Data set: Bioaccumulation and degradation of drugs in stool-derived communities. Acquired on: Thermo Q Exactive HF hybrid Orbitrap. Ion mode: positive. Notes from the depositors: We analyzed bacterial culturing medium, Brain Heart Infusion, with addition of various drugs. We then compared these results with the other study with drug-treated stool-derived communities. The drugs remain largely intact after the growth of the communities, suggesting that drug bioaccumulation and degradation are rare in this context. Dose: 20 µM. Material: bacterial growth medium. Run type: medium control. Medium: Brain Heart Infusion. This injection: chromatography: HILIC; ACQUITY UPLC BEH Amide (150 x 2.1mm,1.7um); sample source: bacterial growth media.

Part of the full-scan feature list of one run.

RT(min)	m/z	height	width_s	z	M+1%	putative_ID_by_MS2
0.43	110.020	3.2e7	2	-	-
0.43	328.915	2.2e7	3	1	10
0.43	352.096	1.8e7	2	1	16
0.43	287.889	1.5e7	2	1	7
0.43	102.128	1.0e7	3	1	7	C6H16N+
0.43	345.053	9.4e6	3	1	22
0.43	265.097	7.9e6	2	1	16
0.43	84.081	7.7e6	1	-	-
0.43	111.092	7.3e6	2	-	-
0.43	167.118	6.8e6	3	1	9
0.43	60.045	6.3e6	2	-	-
0.43	180.102	6.3e6	3	1	11
0.43	305.899	5.9e6	3	-	-
0.43	193.170	5.1e6	1	-	-
0.43	154.990	5.1e6	7	-	-
0.44	245.128	7.9e7	2	1	15
0.44	197.129	4.6e7	3	1	10
0.44	229.101	2.3e7	3	1	11	C10H17N2O2S+
0.44	105.037	1.2e7	5	-	-
0.44	118.086	8.5e6	7	-	-
0.44	144.048	7.5e6	5	1	7
0.44	284.139	5.0e6	2	-	-
0.45	152.071	1.0e7	4	1	9	C8H10NO2+
0.45	156.102	9.6e6	4	1	7	C8H14NO2+
0.45	329.025	5.7e6	3	1	12
0.45	153.102	1.3e7	6	1	8	C8H13N2O+
0.45	165.102	1.3e7	3	1	10	C9H13N2O+
0.46	338.080	8.0e6	4	1	13
0.46	114.092	5.2e6	6	-	-
0.47	142.086	1.0e7	7	1	8
0.48	96.045	6.5e6	2	1	6
0.51	241.155	1.1e7	4	1	13	C12H21N2O3+
0.51	125.071	5.1e6	9	1	6	C6H9N2O+
0.51	141.959	1.3e7	4	-	-
0.51	202.144	8.6e6	2	1	9	C10H20NO3+
0.51	98.512	7.6e6	5	-	-
0.51	74.097	5.3e6	11	-	-
0.53	139.087	3.5e7	5	1	7	C7H11N2O+
0.53	93.037	1.7e7	3	1	3
0.53	195.113	1.4e7	3	1	11	C10H15N2O2+
0.53	227.139	7.7e6	3	1	13	C11H19N2O3+
0.53	96.045	5.0e6	5	-	-
0.53	430.201	1.3e7	2	1	21	C19H32N3O6S+
0.53	110.020	1.1e7	6	-	-
0.53	181.097	5.5e6	4	1	10	C9H13N2O2+
0.54	79.022	5.9e7	1	-	-
0.54	86.060	2.2e7	2	1	5
0.54	114.055	7.1e6	4	1	6	C5H8NO2+
0.55	384.213	5.1e6	2	1	20
0.55	100.076	1.1e8	4	1	5
0.55	219.973	5.2e7	2	1	5
0.55	81.017	4.6e7	2	-	-
0.55	261.123	1.4e7	2	1	16	cyclo(tyrosyl-prolyl), C14H16N2O3 [M+H]+
0.55	118.086	7.5e6	16	-	-
0.55	361.048	5.6e6	2	1	19
0.56	178.946	1.9e7	3	-	-
0.56	252.123	5.4e6	4	1	11	C13H18NO4+
0.56	80.025	1.0e8	1	-	-
0.56	80.021	3.1e7	1	-	-
0.56	79.034	2.5e7	1	-	-
0.56	126.494	4.9e6	1	-	-
0.57	178.090	5.0e6	3	-	-
0.58	80.021	4.4e7	1	1	4
0.58	80.025	1.3e8	3	1	12
0.58	79.034	3.8e7	3	-	-
0.58	79.008	2.3e7	1	-	-
0.58	254.964	5.8e6	5	-	-
0.59	256.960	8.8e7	6	1	4
0.59	79.019	4.3e7	6	-	-
0.59	110.060	3.2e7	5	-	-	C6H8NO+
0.59	144.988	2.5e7	4	-	-
0.59	61.011	2.3e7	7	-	-
0.60	157.035	8.3e8	6	1	4	C4H13O2S2+
0.60	63.998	2.8e7	7	-	-
0.61	158.035	1.3e7	5	-	-
0.61	79.022	5.5e9	6	1	3
0.61	80.021	5.0e7	3	-	-
0.61	101.003	5.5e6	5	-	-
0.62	120.048	1.3e7	8	-	-
0.63	80.021	4.9e7	3	-	-
0.65	123.055	8.3e7	4	1	8	Nicotinamide, C6H6N2O [M+H]+
0.65	79.022	4.4e9	4	-	-
0.65	154.086	5.6e6	7	-	-
0.66	183.113	6.4e6	7	1	12	C9H15N2O2+
0.66	273.950	5.2e6	5	-	-
0.66	79.022	3.4e9	2	-	-
0.66	81.017	2.9e8	3	-	-
0.66	110.060	3.2e7	5	1	9	C6H8NO+
0.67	261.123	1.9e7	4	1	15	cyclo(tyrosyl-prolyl), C14H16N2O3 [M+H]+
0.69	218.139	6.1e6	5	-	-	C10H20NO4+
0.69	74.097	5.5e6	6	-	-
0.69	79.009	1.6e7	2	-	-
0.69	126.055	9.0e6	5	1	6	C6H8NO2+
0.69	169.097	8.3e6	6	1	8	C8H13N2O2+
0.69	199.108	8.3e6	4	1	13
0.69	167.082	5.4e6	3	-	-	C8H11N2O2+
0.71	155.082	6.8e6	4	1	9
0.72	79.022	1.2e9	2	-	-
0.72	146.081	2.2e7	3	1	7	C6H12NO3+
0.72	86.060	3.0e7	3	1	4
0.74	193.170	7.5e6	6	1	13	C12H21N2+
0.75	80.021	5.4e6	2	-	-
0.77	182.985	2.8e7	16	1	5
0.77	140.071	9.5e6	7	1	7	C7H10NO2+
0.77	141.959	9.0e6	14	1	3
0.77	98.060	6.9e6	2	1	7
0.77	182.129	6.8e6	3	-	-
0.77	169.076	5.1e6	3	-	-
0.77	227.154	5.0e6	6	1	13	C15H19N2+
0.78	179.154	1.5e7	5	1	12
0.78	314.207	1.3e7	5	1	14	C15H28N3O4+
0.78	124.087	5.8e6	8	-	-	C6H10N3+
0.79	110.020	5.9e6	13	-	-
0.80	185.097	5.7e6	3	1	10
0.81	213.139	7.5e6	6	1	16	C14H17N2+
0.83	165.139	2.4e7	6	1	10	C10H17N2+
0.83	191.154	8.8e6	5	1	15	C12H19N2+
0.83	293.113	7.6e6	4	-	-
0.83	74.097	5.3e6	10	-	-
0.84	199.123	1.1e7	6	1	13	C13H15N2+
0.85	250.116	7.8e6	4	1	10
0.85	157.097	6.4e6	5	1	8	C7H13N2O2+
0.86	185.092	7.7e6	5	-	-
0.87	298.097	8.4e7	7	1	12	5'-methylthioadenosine, C11H15N5O3S [M+H]+
0.87	228.134	6.5e7	6	1	10	C10H18N3O3+
0.87	211.108	1.3e7	6	1	10	C10H15N2O3+
0.89	151.123	3.3e7	7	1	9	C9H15N2+
0.89	213.123	6.0e6	11	1	12	C10H17N2O3+
0.90	124.087	6.4e6	7	-	-	C6H10N3+
0.91	185.107	1.0e7	6	1	12	C12H13N2+
0.91	243.134	9.1e6	6	1	13	C11H19N2O4+
0.91	262.119	6.0e6	7	1	17	C13H16N3O3+
0.93	61.040	5.1e6	2	-	-
0.94	186.076	5.9e6	7	-	-	C8H12NO4+
0.96	183.092	6.6e6	4	-	-
0.96	220.118	6.5e7	4	1	9	pantothenic acid, C9H17NO5 [M+H]+
0.96	225.123	1.2e7	10	1	12	C11H17N2O3+
0.97	242.150	6.7e7	10	-	-
0.97	124.087	6.8e6	4	-	-	C6H10N3+
1.00	264.132	1.2e7	9	1	13
1.00	79.022	6.4e7	4	-	-
1.00	199.108	3.6e7	7	1	9	C9H15N2O3+
1.00	411.260	2.1e7	8	1	22	C20H35N4O5+
1.00	175.108	1.3e7	5	1	7
1.00	86.097	6.2e6	20	-	-
1.00	243.154	5.5e6	9	-	-
1.00	255.006	5.4e6	5	1	9
1.01	132.102	2.4e7	11	1	6	C6H14NO2+
1.02	137.107	1.2e7	8	-	-	C8H13N2+
1.04	124.039	3.7e7	5	1	6	C6H6NO2+
1.04	185.092	1.2e7	7	1	10	C8H13N2O3+
1.04	214.119	1.4e7	6	1	8	C9H16N3O3+
1.04	330.202	1.1e7	11	1	18	C15H28N3O5+
1.04	427.255	8.6e6	10	1	25
1.06	102.128	1.1e7	19	1	8	C6H16N+
1.07	227.103	3.9e7	4	1	11
1.07	209.092	8.4e6	9	1	10	C10H13N2O3+
1.07	140.082	7.6e6	7	1	7	C6H10N3O+
1.08	246.091	4.9e6	6	-	-	C9H16N3O3S+
1.10	79.022	5.4e7	9	-	-
1.11	150.077	6.4e6	7	-	-
1.12	195.149	5.5e6	10	1	12	C11H19N2O+
1.14	212.103	6.0e7	7	1	10	C9H14N3O3+
1.14	195.077	2.4e7	7	-	-	C9H11N2O3+
1.14	171.076	5.6e6	4	1	10
1.15	170.081	2.0e7	9	1	8	C8H12NO3+
1.15	178.134	9.0e6	7	1	12	C10H16N3+
1.15	124.087	8.1e6	11	-	-	C6H10N3+
1.16	184.108	1.1e7	8	1	8	C8H14N3O2+
1.16	181.097	8.5e6	8	1	9	C9H13N2O2+
1.16	226.119	1.6e7	8	1	14	C10H16N3O3+
1.19	245.096	5.7e7	9	1	10	C10H17N2O3S+
1.19	137.107	3.6e7	9	1	9	C8H13N2+
1.19	149.107	8.6e6	7	1	10	C9H13N2+
1.23	88.112	6.7e6	8	-	-
1.24	276.134	4.4e7	9	1	16	C14H18N3O3+
1.24	228.134	8.4e6	9	1	9	C10H18N3O3+
1.24	259.108	5.2e6	9	-	-
1.25	79.022	4.3e7	2	1	3
1.27	86.060	1.0e7	3	1	5
1.27	147.076	9.8e6	3	1	6
1.27	79.022	4.6e7	5	1	3
1.27	123.092	1.2e7	8	-	-	C7H11N2+
1.29	206.102	1.5e7	7	1	8	C8H16NO5+
1.30	124.087	9.8e6	10	-	-	C6H10N3+
1.30	183.113	7.8e6	12	1	11
1.30	102.128	6.6e6	17	-	-	C6H16N+
1.33	118.086	6.4e6	14	-	-
1.36	123.092	2.7e7	8	1	8	C7H11N2+
1.38	124.087	9.9e6	2	-	-	C6H10N3+
1.38	118.086	7.6e6	20	-	-
1.39	79.022	3.4e7	6	-	-
1.39	135.092	8.5e6	7	1	9	C8H11N2+
1.39	427.255	6.7e6	9	1	21	C20H35N4O6+
1.40	227.103	2.5e7	5	-	-
1.42	234.085	6.0e6	7	1	9
1.43	158.081	3.2e7	7	1	7	C7H12NO3+
1.43	124.087	9.8e6	2	-	-	C6H10N3+
1.45	212.103	6.7e7	8	1	9	C9H14N3O3+
1.48	196.170	1.9e7	88	-	-	C12H22NO+
1.48	198.185	8.2e6	88	-	-	C12H24NO+
1.52	79.022	2.9e7	5	-	-
1.53	184.064	3.3e7	8	1	5	C5H14NO4S+
1.53	124.087	1.1e7	6	1	7	C6H10N3+
1.54	245.096	3.6e7	8	1	10	C10H17N2O3S+
1.57	109.076	1.9e7	15	1	7	C6H9N2+
1.57	105.070	1.5e7	3	-	-	C8H9+
1.57	88.113	1.4e7	9	1	6	C5H14N+
1.57	226.119	1.3e7	7	-	-	C10H16N3O3+
1.58	79.022	2.2e7	2	-	-
1.60	137.065	1.4e7	2	-	-
1.61	328.187	8.9e6	6	1	16	C15H26N3O5+
1.62	102.128	9.2e6	4	-	-	C6H16N+
1.62	136.062	3.5e8	3	1	6
1.62	243.134	5.2e7	6	1	13
1.64	378.189	1.1e7	4	1	16
1.64	485.261	9.1e6	4	1	23
1.64	153.102	6.6e6	7	-	-	C8H13N2O+
1.66	137.046	5.4e7	1	-	-
1.66	105.070	3.0e7	6	1	9	C8H9+
1.66	122.097	2.3e7	7	1	8
1.67	194.165	7.8e6	6	1	13	C11H20N3+
1.67	186.087	5.3e6	4	-	-	C7H12N3O3+
1.67	219.080	1.6e7	4	1	9	C8H15N2O3S+
1.67	272.100	1.3e7	3	1	11
1.67	163.133	7.1e6	103	1	9
1.69	138.049	9.7e6	4	1	4
1.69	137.046	1.8e8	4	1	0
1.69	124.087	8.3e6	2	-	-	C6H10N3+
1.70	74.097	5.4e6	2	-	-
1.70	404.143	3.4e7	3	1	16
1.70	164.082	2.8e7	5	1	8	C8H10N3O+
1.70	206.102	1.2e7	6	1	9	C8H16NO5+
1.71	200.103	1.0e7	4	1	10	C8H14N3O3+
1.71	60.045	4.9e6	20	1	4
1.72	268.104	5.1e8	5	1	11
1.72	250.105	1.1e7	2	1	9
1.72	183.076	5.5e6	5	-	-
1.72	269.101	5.6e6	5	-	-
1.73	67.025	5.3e6	5	-	-
1.73	381.163	5.1e6	4	-	-
1.74	223.144	5.0e6	3	1	11	C12H19N2O2+
1.74	88.112	6.8e6	4	-	-
1.74	228.122	5.6e6	4	-	-
1.75	114.066	1.3e9	4	1	0	C4H8N3O+
1.75	227.125	2.9e8	4	1	9	C8H15N6O2+
1.75	115.070	5.6e7	4	1	6
1.75	95.061	1.6e7	4	1	6
1.75	115.063	1.4e7	4	1	6
1.75	84.081	7.3e6	5	-	-
1.76	99.092	6.0e6	4	-	-	C5H11N2+
1.76	129.102	1.3e7	4	1	10	C6H13N2O+
1.76	117.085	7.3e6	4	-	-
1.77	84.081	1.0e7	4	1	7
1.77	172.119	6.0e6	3	-	-
1.78	102.128	1.5e7	16	1	7	C6H16N+
1.78	86.097	1.0e7	5	1	6
1.78	132.102	1.0e7	13	-	-
1.78	88.112	7.0e6	5	-	-
1.78	104.107	1.4e9	2	-	-	C5H14NO [M]+
1.78	105.104	4.9e6	2	-	-
1.81	113.164	1.8e7	4	1	5
1.81	167.093	8.9e6	4	1	11
1.81	167.118	5.0e6	5	-	-
1.81	104.107	2.6e9	2	1	0	C5H14NO [M]+
1.81	105.111	1.5e8	4	1	2
1.84	214.090	3.8e7	39	1	12
1.86	409.245	6.2e6	3	1	24	C20H33N4O5+
1.86	124.087	1.2e7	11	-	-	C6H10N3+
1.86	156.077	5.2e6	3	-	-	C6H10N3O2+
1.87	79.022	1.6e7	4	-	-
1.87	88.113	9.8e6	4	1	5
1.87	140.082	7.7e6	4	1	8
1.88	194.165	1.7e7	4	1	11	C11H20N3+
1.88	211.119	6.9e6	3	1	9	C9H15N4O2+
1.88	124.087	1.2e7	2	-	-	C6H10N3+
1.89	154.072	1.3e7	2	1	5	C5H7N5O [M+H]+
1.90	166.072	1.4e7	2	1	6
1.90	277.119	1.2e7	3	1	16
1.90	358.270	9.0e6	3	1	20
1.90	602.265	6.2e6	7	1	34	C29H40N5O7S+
1.90	340.187	5.5e6	6	1	17
1.90	88.076	5.3e6	3	1	5
1.90	85.132	4.9e6	2	-	-
1.90	79.022	1.6e7	12	1	2
1.90	292.129	1.1e7	3	1	16	C14H18N3O4+
1.90	314.171	7.6e6	3	1	14	C14H24N3O5+
1.91	156.113	5.6e6	3	1	8	C7H14N3O+
1.92	229.118	8.3e7	4	1	10
1.92	85.133	4.1e7	3	1	2
1.92	279.171	1.9e7	3	1	16
1.92	457.230	1.6e7	3	1	25	C20H33N4O8+
1.92	121.065	5.3e6	1	1	13	C8H9O+
1.93	174.113	7.8e6	3	1	10	C8H16NO3+
1.94	121.065	8.3e6	2	1	8	C8H9O+
1.95	124.087	1.0e7	5	-	-	C6H10N3+
1.95	316.129	1.9e7	3	-	-
1.96	376.223	1.4e7	7	1	22
1.96	118.086	5.1e6	18	-	-
1.97	183.113	1.2e7	2	1	9
1.97	209.129	9.4e6	3	1	13	C11H17N2O2+
1.97	255.170	1.4e7	3	1	13	C13H23N2O3+
1.97	126.066	5.0e6	2	1	6
1.98	194.165	1.4e7	3	1	13
1.98	90.092	5.1e6	3	-	-
1.99	74.072	3.5e7	3	1	3
1.99	130.098	2.6e8	2	1	0	C5H12N3O+
1.99	112.087	2.9e7	2	1	5
1.99	70.066	2.6e7	2	1	6
1.99	131.101	1.4e7	2	-	-
1.99	344.254	1.3e7	5	1	19
1.99	289.155	8.4e6	2	1	18
1.99	211.144	8.1e6	4	1	12
2.00	251.150	2.9e8	2	1	13
2.00	496.277	4.7e7	3	1	26	C23H38N5O7+
2.00	84.081	7.8e6	2	-	-
2.00	746.419	5.1e6	2	1	40
2.01	127.123	1.7e7	3	1	7	C7H15N2+
2.01	139.087	4.9e6	2	1	7
2.02	383.259	4.2e7	2	2	42
2.02	308.172	2.3e7	2	1	14
2.02	317.134	1.1e7	6	1	14	C13H21N2O7+
2.02	118.086	4.9e6	9	-	-
2.03	245.186	1.6e8	2	1	13	C12H25N2O3+
2.03	112.051	4.8e7	2	1	4
2.03	342.239	1.3e7	5	1	19	diprotin A, C17H31N3O4 [M+H]+
2.03	180.150	6.8e6	3	1	12	C10H18N3+
2.03	356.229	5.9e6	2	1	17
2.04	473.276	3.3e7	3	1	29	C25H37N4O5+
2.04	74.061	3.0e7	3	1	3
2.04	389.277	6.8e6	2	2	48
2.04	197.128	5.6e6	3	1	10	C10H17N2O2+
2.04	367.264	3.9e7	2	2	39
2.05	74.061	3.1e7	2	1	3
2.06	285.135	2.3e7	2	1	15
2.06	889.482	1.2e7	3	1	51
2.06	265.155	8.2e6	3	1	14
2.06	318.218	6.4e6	2	1	23
2.06	237.135	7.4e6	2	1	12	C11H17N4O2+
2.06	382.269	5.5e6	2	2	43
2.08	308.171	8.9e6	2	1	14
2.08	242.113	5.0e6	3	-	-	C10H16N3O4+
2.08	269.107	8.9e6	2	1	15	C11H17N4O2S+
2.09	375.261	3.4e9	2	2	43
2.09	749.516	1.6e8	2	1	43
2.09	93.816	3.3e7	2	-	-
2.09	93.941	1.4e7	2	-	-
2.09	261.090	9.7e6	4	1	11	C10H17N2O4S+
2.10	93.814	3.3e7	2	-	-
2.10	279.170	1.9e7	2	1	15
2.10	93.939	1.4e7	2	-	-
2.10	505.302	1.1e7	2	1	40
2.10	330.239	5.8e6	4	-	-
2.11	427.291	2.1e7	2	1	25	C21H39N4O5+
2.11	137.046	6.8e6	3	-	-
2.11	263.142	5.9e6	2	-	-	C11H23N2O3S+
2.12	235.119	1.4e9	2	1	12
2.12	160.133	2.0e7	2	1	9	C8H18NO2+
2.12	469.231	1.1e7	2	-	-	C22H29N8O4+
2.12	237.135	2.2e7	2	1	12
2.12	627.350	2.1e7	4	1	45
2.12	236.116	1.7e7	2	-	-
2.13	368.254	4.1e7	2	2	40
2.13	328.223	9.0e6	7	-	-
2.14	270.192	6.3e7	3	1	13	C12H24N5O2+
2.14	111.044	2.0e7	2	1	6	C6H7O2+
2.15	60.056	1.6e7	2	-	-
2.15	116.082	1.2e7	2	-	-	C4H10N3O+
2.16	146.118	8.6e6	3	1	8	C7H16NO2+
2.17	491.287	3.4e7	3	1	24
2.17	231.113	1.4e7	2	1	13
2.17	79.022	9.9e6	11	-	-
2.18	316.223	5.5e6	3	1	16	C15H30N3O4+
2.19	439.292	1.9e7	4	1	27	C22H39N4O5+
2.19	362.208	5.7e6	2	1	19
2.19	242.186	5.4e7	2	1	13	C12H24N3O2+
2.19	132.102	1.1e7	7	-	-	C6H14NO2+
2.20	152.057	1.4e8	2	1	5	C5H6N5O+
2.20	397.208	7.1e7	2	1	20	C18H29N4O6+
2.20	558.329	2.3e7	2	1	33
2.20	382.220	8.5e6	2	1	15
2.20	627.372	7.5e6	2	1	33
2.20	455.262	5.0e6	2	1	23
2.21	231.170	1.2e8	4	1	12	C11H23N2O3+
2.21	304.177	3.4e7	2	1	16
2.21	288.149	1.2e7	2	1	11
2.21	304.166	5.7e6	2	1	10	C16H22N3O3+
2.21	530.298	4.6e7	3	1	31	C27H40N5O6+
2.21	265.155	1.5e7	2	1	14	Valylphenylalanine, C14H20N2O3 [M+H]+
2.23	300.155	1.0e7	3	1	13	C13H22N3O5+
2.23	212.103	2.5e7	2	1	10	C9H14N3O3+
2.23	256.177	2.3e7	3	1	11	C11H22N5O2+
2.23	301.130	1.1e7	2	1	16	C15H17N4O3+
2.25	192.087	5.7e7	3	1	8	C7H14NO5+
2.25	295.165	5.8e6	2	1	15	C15H23N2O4+
2.25	217.097	7.1e6	2	1	14
2.26	254.161	1.1e9	2	1	12
2.26	63.540	1.2e7	2	-	-
2.26	195.113	9.9e6	2	1	10	C10H15N2O2+
2.26	393.223	8.7e6	4	-	-	C17H33N2O8+
